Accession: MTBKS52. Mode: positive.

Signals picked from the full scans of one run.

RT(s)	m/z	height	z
1039	658.578	4.7e1	-
1039	593.535	4.3e1	-
1039	546.468	3.8e1	-
1039	708.648	2.7e1	-
1039	597.566	2.6e1	-
1040	628.526	3.5e1	-
1040	508.461	2.9e1	-
1040	603.534	2.7e1	-
1040	572.471	2.6e1	-
1040	636.598	6.6e1	-
1040	664.622	5.2e1	-
1040	674.597	4.7e1	-
1040	560.476	3.8e1	-
1040	565.508	3.7e1	-
1040	559.460	3.0e1	-
1040	514.494	2.0e1	-
1040	508.910	1.7e1	-
1040	444.307	1.5e1	-
1041	574.491	4.6e1	-
1041	419.300	4.3e1	-
1041	129.989	3.8e1	-
1041	522.472	3.5e1	-
1041	547.462	2.5e1	-
1041	676.623	5.5e1	-
1041	273.158	5.0e1	-
1041	652.615	4.9e1	-
1041	575.497	2.9e1	-
1041	572.485	2.7e1	-
1041	186.141	1.9e1	-
1042	144.988	5.4e1	-
1042	688.621	4.4e1	-
1042	649.588	4.2e1	-
1042	535.461	2.9e1	-
1042	704.665	2.6e1	-
1042	696.593	2.3e1	-
1042	544.448	1.6e1	-
1042	646.579	6.6e1	-
1042	623.582	4.6e1	-
1042	508.450	3.0e1	-
1042	496.453	2.8e1	-
1042	680.656	2.7e1	-
1042	575.360	2.1e1	-
1042	511.475	1.8e1	-
1043	430.891	5.1e1	-
1043	678.645	3.7e1	-
1043	362.910	3.2e1	-
1043	656.564	3.0e1	-
1043	827.354	1.6e1	-
1043	620.561	7.8e1	-
1043	592.540	7.7e1	-
1043	632.562	6.8e1	1
1043	352.343	5.3e1	-
1043	129.992	4.4e1	-
1043	534.456	3.8e1	-
1043	605.546	3.1e1	-
1043	478.410	1.6e1	-
1044	658.580	4.9e1	-
1044	526.502	3.9e1	-
1044	215.119	3.2e1	-
1044	558.458	3.2e1	-
1044	702.643	2.9e1	-
1044	182.186	2.7e1	-
1044	480.430	2.1e1	-
1044	687.621	1.8e1	-
1044	610.572	7.1e1	-
1044	597.576	3.0e1	-
1044	954.542	1.5e1	-
1045	553.512	2.9e1	-
1045	498.475	2.8e1	-
1045	634.575	7.8e1	-
1045	638.598	5.0e1	-
1045	607.554	4.7e1	-
1045	637.595	4.0e1	-
1045	600.491	3.8e1	-
1045	520.440	3.8e1	-
1045	549.479	3.3e1	-
1045	706.656	2.9e1	-
1045	700.631	2.9e1	-
1045	495.436	1.9e1	-
1045	702.381	1.5e1	-
1045	557.431	1.5e1	-
1046	725.352	8.2e1	-
1046	748.396	7.6e1	-
1046	788.412	7.1e1	-
1046	1221.643	6.7e1	1
1046	859.535	6.0e1	-
1046	602.518	5.6e1	-
1046	933.421	5.6e1	1
1046	1002.394	3.9e1	-
1046	1421.728	2.7e1	-
1046	539.487	2.6e1	-
1046	186.146	1.7e1	-
1046	862.532	8.3e1	1
1046	805.410	7.0e1	-
1046	665.307	6.7e1	-
1046	787.374	6.5e1	-
1046	839.391	6.3e1	-
1046	562.495	5.6e1	-
1046	538.500	5.3e1	-
1046	536.477	5.0e1	1
